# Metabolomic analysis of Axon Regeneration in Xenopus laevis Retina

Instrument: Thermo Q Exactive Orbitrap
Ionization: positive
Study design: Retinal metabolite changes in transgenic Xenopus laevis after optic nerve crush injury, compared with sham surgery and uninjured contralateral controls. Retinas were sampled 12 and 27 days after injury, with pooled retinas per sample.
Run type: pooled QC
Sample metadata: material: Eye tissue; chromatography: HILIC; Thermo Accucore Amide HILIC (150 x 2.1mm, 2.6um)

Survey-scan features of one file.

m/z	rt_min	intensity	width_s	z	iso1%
255.1558	10.15	2.9e4	2	1	13
86.0968	10.19	6.5e4	5	-	-
227.0331	10.19	5.4e4	5	-	-
102.1279	10.19	4.4e4	2	-	-
111.0917	10.19	3.2e4	2	-	-
74.0969	10.20	2.6e5	5	1	5
113.1073	10.27	8.8e4	3	1	11
227.0331	10.27	3.0e4	4	-	-
284.3302	10.29	1.3e5	4	1	17
79.9901	10.29	1.1e5	3	-	-
208.0387	10.29	9.3e4	4	-	-
105.1105	10.29	6.4e4	3	-	-
86.0968	10.29	6.4e4	3	-	-
102.1279	10.29	5.7e4	3	-	-
273.1663	10.29	4.9e4	4	-	-
106.0458	10.29	4.7e4	5	-	-
241.0488	10.29	4.4e4	4	-	-
111.0917	10.29	4.3e4	3	-	-
255.1558	10.29	3.8e4	5	-	-
313.1974	10.29	3.3e4	4	1	21
217.1040	10.29	3.1e4	3	-	-
113.1073	10.38	1.1e5	4	1	8
284.3302	10.38	9.9e4	3	1	19
104.1071	10.38	8.5e4	4	1	8
208.0388	10.38	6.5e4	3	-	-
227.0332	10.38	4.4e4	3	-	-
273.1663	10.38	3.9e4	4	-	-
255.1558	10.38	3.5e4	3	-	-
313.1975	10.38	3.1e4	4	1	13
74.0969	10.48	4.9e4	2	1	4
113.1073	10.62	5.0e4	3	1	6
105.0424	10.89	6.7e4	4	1	5
74.0969	10.89	4.7e4	5	1	4
104.1071	10.89	3.4e4	8	-	-
284.3302	11.06	1.6e5	3	1	20
208.0388	11.06	1.3e5	3	-	-
104.1071	11.06	1.3e5	3	1	6
273.1663	11.06	8.6e4	3	1	11
313.1974	11.06	7.5e4	3	1	17
255.1558	11.06	6.4e4	3	-	-
227.0332	11.06	5.7e4	3	-	-
217.1040	11.06	5.3e4	3	-	-
74.0969	11.06	5.0e4	6	1	5
111.0917	11.06	3.5e4	3	-	-
222.0543	11.06	3.5e4	9	-	-
144.9818	11.06	3.2e4	3	1	5
261.1300	11.06	3.1e4	3	-	-
215.1248	11.06	3.1e4	3	-	-
203.1749	11.06	2.9e4	3	-	-
113.1073	11.12	1.1e5	2	1	7
284.3302	11.12	8.8e4	3	1	18
208.0387	11.12	6.9e4	3	-	-
255.1558	11.12	3.5e4	3	-	-
167.0123	11.12	3.3e4	4	-	-
284.3301	11.20	1.8e5	5	1	20
104.1071	11.20	1.2e5	3	-	-
208.0387	11.20	9.7e4	5	-	-
273.1662	11.20	9.1e4	5	1	12
255.1558	11.20	7.0e4	5	-	-
217.1039	11.20	5.8e4	3	1	7
203.1748	11.20	4.2e4	5	1	8
144.9817	11.20	4.0e4	5	-	-
105.0424	11.20	3.2e4	5	-	-
215.1247	11.20	3.0e4	5	-	-
261.1300	11.20	3.0e4	5	-	-
83.0608	11.24	1.8e5	2	-	-
313.1974	11.24	7.3e4	5	1	13
86.0968	11.24	7.2e4	2	-	-
111.0917	11.24	6.5e4	4	1	8
105.1104	11.24	6.0e4	2	-	-
106.0458	11.24	5.1e4	2	-	-
102.1279	11.24	4.7e4	2	-	-
227.0332	11.24	4.5e4	4	1	10
97.0762	11.24	3.5e4	2	-	-
104.1070	11.34	5.3e4	5	-	-
86.0968	11.41	1.1e5	3	-	-
79.9901	11.41	1.1e5	3	-	-
111.0917	11.41	9.7e4	2	1	7
105.1104	11.41	9.2e4	2	-	-
102.1279	11.41	6.2e4	2	-	-
97.0762	11.41	5.5e4	3	-	-
106.0457	11.41	5.1e4	3	-	-
74.0717	11.41	4.4e4	2	-	-
227.0331	11.41	4.1e4	3	-	-
75.1002	11.41	3.0e4	3	-	-
284.3302	11.42	2.3e5	2	1	20
273.1662	11.42	1.6e5	2	1	14
144.9818	11.42	1.2e5	2	-	-
208.0387	11.42	1.1e5	2	1	8
313.1974	11.42	1.0e5	3	1	17
255.1558	11.42	9.8e4	2	1	12
203.1748	11.42	5.6e4	2	-	-
215.1248	11.42	5.4e4	2	-	-
167.0123	11.42	5.0e4	3	-	-
146.9799	11.42	5.0e4	2	-	-
125.1071	11.42	5.0e4	3	1	7
261.1300	11.42	4.9e4	3	1	10
168.1127	11.42	3.4e4	2	-	-
222.0543	11.42	3.2e4	5	-	-
226.9507	11.42	3.0e4	3	-	-
119.1178	11.42	3.0e4	2	-	-
102.0915	11.47	7.5e4	3	-	-
83.0608	11.54	1.9e5	3	-	-
79.9901	11.54	9.3e4	3	-	-
86.0968	11.54	9.1e4	3	-	-
105.1104	11.54	6.2e4	3	-	-
97.0762	11.54	5.5e4	3	-	-
102.1279	11.54	5.1e4	3	-	-
75.1003	11.54	3.4e4	3	-	-
106.0458	11.54	3.1e4	3	-	-
144.9817	11.55	1.5e5	3	1	5
273.1662	11.55	1.3e5	6	1	12
313.1974	11.55	9.4e4	6	1	15
196.2054	11.55	6.5e4	6	-	-
255.1558	11.55	6.4e4	6	1	16
217.1040	11.55	6.4e4	3	1	9
125.1071	11.55	4.1e4	6	1	9
203.1748	11.55	4.0e4	6	1	12
279.0924	11.55	3.9e4	5	-	-
261.1300	11.55	3.5e4	6	1	11
337.1451	11.55	3.2e4	6	1	24
113.1072	11.56	2.7e5	4	1	9
105.1104	11.59	6.6e4	3	-	-
79.9901	11.60	1.3e5	3	-	-
86.0968	11.60	1.2e5	3	1	6
111.0917	11.60	1.1e5	6	1	8
102.1279	11.60	8.0e4	3	1	7
208.0387	11.60	6.7e4	3	-	-
97.0762	11.60	6.4e4	3	-	-
106.0458	11.60	5.2e4	3	-	-
227.0331	11.60	3.3e4	2	-	-
74.0969	11.61	4.3e5	2	1	8
113.1073	11.68	4.1e5	3	1	7
284.3302	11.68	3.6e5	5	-	-
273.1663	11.68	2.1e5	5	1	12
144.9818	11.68	1.4e5	6	1	5
217.1040	11.68	1.1e5	4	1	10
255.1558	11.68	1.1e5	4	-	-
208.0387	11.68	9.2e4	4	1	7
215.1248	11.68	6.8e4	2	-	-
337.1452	11.68	6.0e4	4	1	22
203.1749	11.68	5.5e4	5	1	10
261.1300	11.68	5.0e4	7	1	13
168.1127	11.68	4.8e4	3	1	9
167.0123	11.68	4.3e4	4	-	-
227.0332	11.68	4.0e4	4	-	-
139.1226	11.68	3.1e4	7	-	-
226.9508	11.68	2.9e4	4	-	-
250.2005	11.68	2.9e4	7	1	16
86.0968	11.71	1.8e5	3	1	6
111.0917	11.71	1.5e5	5	1	7
79.9901	11.71	1.3e5	3	-	-
105.1104	11.71	1.3e5	3	1	4
102.1279	11.71	1.0e5	3	1	6
97.0762	11.71	9.6e4	3	1	5
106.0457	11.71	6.8e4	3	-	-
95.0606	11.71	6.5e4	4	-	-
74.0718	11.71	6.0e4	3	-	-
75.1003	11.71	5.5e4	3	-	-
100.1122	11.71	4.2e4	5	-	-
81.0451	11.71	3.7e4	4	-	-
215.1247	11.71	3.7e4	5	-	-
88.1124	11.71	3.7e4	3	-	-
103.0948	11.71	3.4e4	3	-	-
104.1072	11.80	1.6e5	4	-	-
217.1040	11.81	5.2e4	3	-	-
125.1072	11.81	5.0e4	9	-	-
255.1559	11.81	4.7e4	3	1	15
74.0969	11.86	3.9e5	5	-	-
146.9799	11.87	6.8e4	2	-	-
182.1898	11.87	5.5e4	13	-	-
86.0968	11.90	1.5e5	2	-	-
208.0387	11.90	5.2e4	2	-	-
95.0606	11.90	4.8e4	2	-	-
100.1123	11.90	4.0e4	5	-	-
83.0608	11.93	2.3e5	7	1	5
111.0917	11.93	1.3e5	5	1	8
102.1279	11.93	1.3e5	5	1	7
79.9901	11.93	1.1e5	6	-	-
97.0762	11.93	9.0e4	5	1	6
88.1124	11.93	5.6e4	5	1	6
81.0451	11.93	3.8e4	4	1	6
95.0606	11.94	8.8e4	5	1	5
125.1071	11.94	6.3e4	12	-	-
208.0387	11.94	5.6e4	3	-	-
119.1178	11.94	3.7e4	9	-	-
118.1226	11.94	3.7e4	10	1	6
113.1073	11.96	4.3e5	6	-	-
144.9817	11.96	1.6e5	17	-	-
279.0924	11.96	1.3e5	12	1	18
332.3299	11.96	8.7e4	9	-	-
146.9799	11.96	7.0e4	9	1	5
256.2989	11.96	6.9e4	9	1	17
298.3094	11.96	6.5e4	8	1	21
304.2988	11.96	6.1e4	9	1	24
282.3145	11.96	4.8e4	8	1	20
300.3250	11.96	3.0e4	9	1	24
324.1500	11.98	5.6e4	13	-	-
113.1073	12.02	4.0e5	3	-	-
273.1662	12.02	2.3e5	3	1	14
313.1974	12.02	1.3e5	3	1	17
217.1040	12.02	1.3e5	3	1	8
255.1558	12.02	1.2e5	3	1	12
203.1748	12.02	7.9e4	9	-	-
208.0387	12.02	7.8e4	3	-	-
215.1247	12.02	7.6e4	3	1	10
261.1300	12.02	6.7e4	3	1	8
337.1451	12.02	5.3e4	9	1	21
202.1795	12.02	4.7e4	3	1	9
305.1560	12.02	4.2e4	3	1	14
146.1171	12.02	4.1e4	3	1	12
353.1441	12.02	4.0e4	14	-	-
250.2004	12.02	3.8e4	10	1	12
226.9507	12.02	3.7e4	3	-	-
222.1693	12.02	3.5e4	8	1	12
167.0123	12.02	3.5e4	3	-	-
168.1126	12.02	3.4e4	3	-	-
139.1226	12.02	3.3e4	13	-	-
226.0113	12.02	3.0e4	9	-	-
196.2054	12.03	7.1e4	14	-	-
352.1812	12.03	6.5e4	13	-	-
308.2420	12.03	4.6e4	17	1	16
331.2079	12.03	3.9e4	13	1	17
130.1588	12.03	3.6e4	13	1	10
263.0880	12.03	3.1e4	13	-	-
74.0969	12.05	3.3e5	2	-	-
273.1663	12.10	1.6e5	3	1	14
217.1040	12.10	8.1e4	3	-	-
255.1558	12.10	7.9e4	3	-	-
352.1813	12.10	7.9e4	3	-	-
215.1248	12.10	6.7e4	3	1	11
146.9799	12.10	5.0e4	6	-	-
337.1452	12.10	4.8e4	3	1	23
208.0388	12.10	4.0e4	3	-	-
250.2005	12.10	3.6e4	3	-	-
222.1693	12.10	3.1e4	3	-	-
119.1178	12.10	3.0e4	3	-	-
102.0915	12.11	3.0e5	5	-	-
83.0608	12.11	1.0e5	3	-	-
102.1279	12.11	9.2e4	3	-	-
105.1105	12.11	5.7e4	5	-	-
86.0968	12.16	3.2e5	3	1	4
83.0608	12.16	2.0e5	3	1	5
105.1104	12.16	1.7e5	3	-	-
102.1279	12.16	1.4e5	3	-	-
273.1662	12.16	1.3e5	3	1	14
88.1124	12.16	8.4e4	3	-	-
111.0917	12.16	8.4e4	3	-	-
79.9901	12.16	8.1e4	3	-	-
75.1003	12.16	7.8e4	3	-	-
217.1040	12.16	7.2e4	3	-	-
313.1974	12.16	6.8e4	3	-	-
324.1500	12.16	6.3e4	3	-	-
100.1123	12.16	5.7e4	3	-	-
255.1558	12.16	5.2e4	3	-	-
97.0762	12.16	4.9e4	3	-	-
95.0606	12.16	4.7e4	5	-	-
74.0718	12.16	4.5e4	3	-	-
103.0949	12.16	3.9e4	3	-	-
215.1247	12.16	3.9e4	3	-	-
261.1300	12.16	3.7e4	3	-	-
250.2004	12.16	3.5e4	3	-	-
337.1452	12.16	3.4e4	3	-	-
106.0458	12.16	3.3e4	3	-	-
81.0451	12.16	3.1e4	3	-	-
74.0969	12.19	2.0e5	3	-	-
102.1279	12.22	1.8e5	3	1	6
83.0608	12.22	1.6e5	5	-	-
111.0917	12.22	9.7e4	5	-	-
88.1124	12.22	9.3e4	3	1	6
79.9901	12.22	8.9e4	3	-	-
75.1003	12.22	8.3e4	3	-	-
95.0606	12.22	7.1e4	3	-	-
97.0762	12.22	5.3e4	3	-	-
74.0718	12.22	4.9e4	3	-	-
106.0458	12.22	4.8e4	3	-	-
103.0948	12.22	4.7e4	3	-	-
81.0451	12.22	3.5e4	2	-	-
106.0863	12.22	2.9e4	3	-	-
113.1073	12.24	3.3e5	5	1	6
273.1662	12.24	1.5e5	4	1	12
144.9817	12.24	1.1e5	5	-	-
279.0923	12.24	1.1e5	4	1	20
352.1812	12.24	9.4e4	6	1	20
313.1973	12.24	8.7e4	4	1	14
332.3299	12.24	8.3e4	7	1	24
217.1040	12.24	8.2e4	4	1	8
304.2988	12.24	7.0e4	7	1	22
298.3094	12.24	6.9e4	4	1	19
203.1748	12.24	6.9e4	4	-	-
255.1557	12.24	6.4e4	4	-	-
256.2989	12.24	6.3e4	4	1	16
324.1500	12.24	5.9e4	6	1	19
196.2054	12.24	5.6e4	5	1	15
261.1300	12.24	5.0e4	4	1	12
282.3145	12.24	4.8e4	6	1	18
337.1451	12.24	4.1e4	4	1	24
182.1898	12.24	4.1e4	8	-	-
125.1071	12.24	3.9e4	4	1	9
250.2004	12.24	3.8e4	6	-	-
118.1225	12.24	3.7e4	4	1	7
300.3250	12.24	3.5e4	7	1	21
208.0387	12.24	3.4e4	4	-	-
353.1441	12.24	3.4e4	4	1	31
202.1795	12.24	3.4e4	4	-	-
308.2420	12.24	3.3e4	7	-	-
305.1559	12.24	3.3e4	4	1	16
263.0880	12.24	3.1e4	6	1	19
119.1178	12.26	3.0e4	6	-	-
144.9818	12.28	1.0e5	3	-	-
215.1248	12.30	7.9e4	3	1	9
146.1171	12.30	4.5e4	7	-	-
102.1279	12.36	1.9e5	3	-	-
88.1124	12.36	1.2e5	3	-	-
79.9901	12.36	7.1e4	3	-	-
111.0917	12.36	7.0e4	2	-	-
95.0606	12.36	5.8e4	7	-	-
103.0948	12.36	4.9e4	3	-	-
97.0762	12.36	4.1e4	3	-	-
279.0924	12.38	2.3e5	3	1	19
332.3300	12.38	2.0e5	3	1	22
144.9818	12.38	1.9e5	4	-	-
298.3095	12.38	1.5e5	3	1	21
304.2989	12.38	1.4e5	3	1	25
217.1040	12.38	1.3e5	2	-	-
256.2990	12.38	1.3e5	3	1	20
282.3146	12.38	1.1e5	3	1	19
203.1749	12.38	1.1e5	3	-	-
324.1501	12.38	9.4e4	3	1	20
146.1172	12.38	9.1e4	3	-	-
146.9799	12.38	8.9e4	4	-	-
261.1300	12.38	8.1e4	3	-	-
300.3251	12.38	7.9e4	3	1	19
353.1442	12.38	5.7e4	3	1	28
167.1538	12.38	5.7e4	3	1	12
360.3612	12.38	5.4e4	3	1	22
305.1560	12.38	5.3e4	3	-	-
215.1247	12.38	4.6e4	10	-	-
240.1798	12.38	4.4e4	3	-	-
353.1846	12.38	3.9e4	4	-	-
296.2422	12.38	3.8e4	3	1	11
208.0388	12.38	3.7e4	4	-	-
336.2732	12.38	3.5e4	3	1	17
132.1017	12.38	3.3e4	3	-	-
226.9508	12.38	3.2e4	2	-	-
576.4087	12.38	3.0e4	4	-	-
83.0608	12.42	1.5e5	4	1	5
79.9901	12.42	7.8e4	4	-	-
217.1039	12.42	7.4e4	8	-	-
97.0762	12.42	4.3e4	4	-	-
103.0948	12.42	4.2e4	5	-	-
81.0451	12.42	4.2e4	8	-	-
106.0863	12.42	3.7e4	4	-	-
88.1124	12.44	1.1e5	5	-	-
100.1122	12.44	6.5e4	5	-	-
88.1124	12.51	1.5e5	3	1	5
83.0607	12.51	1.3e5	3	1	5
75.1002	12.51	9.1e4	3	-	-
79.9901	12.51	6.3e4	3	-	-
100.1122	12.51	5.5e4	3	-	-
103.0948	12.51	5.3e4	3	-	-
95.0606	12.51	5.0e4	3	-	-
74.0717	12.51	4.4e4	3	-	-
97.0762	12.51	4.0e4	3	-	-
104.1087	12.51	4.0e4	10	-	-
144.9817	12.55	3.9e5	3	1	3
279.0924	12.55	3.5e5	3	1	19
332.3300	12.55	2.5e5	5	1	25
298.3094	12.55	2.2e5	5	1	18
352.1812	12.55	2.2e5	4	1	23
304.2988	12.55	1.8e5	5	1	23
203.1748	12.55	1.7e5	6	1	8
256.2990	12.55	1.7e5	5	1	18
282.3146	12.55	1.6e5	4	1	20
146.1171	12.55	1.4e5	4	1	8
324.1501	12.55	1.4e5	3	1	21
167.1538	12.55	8.4e4	5	1	11
263.0880	12.55	8.3e4	5	1	17
155.1440	12.55	8.1e4	5	1	6
360.3612	12.55	6.6e4	5	1	23
119.1178	12.55	5.3e4	5	-	-
240.1797	12.55	5.1e4	4	1	10
296.2422	12.55	4.9e4	3	1	16
116.1069	12.55	4.3e4	5	-	-
132.1016	12.55	4.1e4	5	-	-
250.2004	12.55	4.0e4	7	-	-
222.1693	12.55	3.8e4	5	1	10
277.1132	12.55	3.6e4	4	1	20
576.4087	12.55	3.5e4	5	1	32
296.2938	12.55	3.3e4	5	1	21
336.2732	12.55	3.3e4	4	1	21
620.4348	12.55	3.0e4	4	1	31
532.3826	12.55	3.0e4	5	1	32
113.1073	12.56	3.0e5	5	1	8
273.1662	12.56	2.7e5	6	1	15
217.1040	12.56	1.6e5	6	1	8
313.1974	12.56	1.1e5	6	1	18
255.1558	12.56	1.0e5	6	1	14
337.1452	12.56	9.9e4	6	1	19
261.1300	12.56	9.3e4	6	1	10
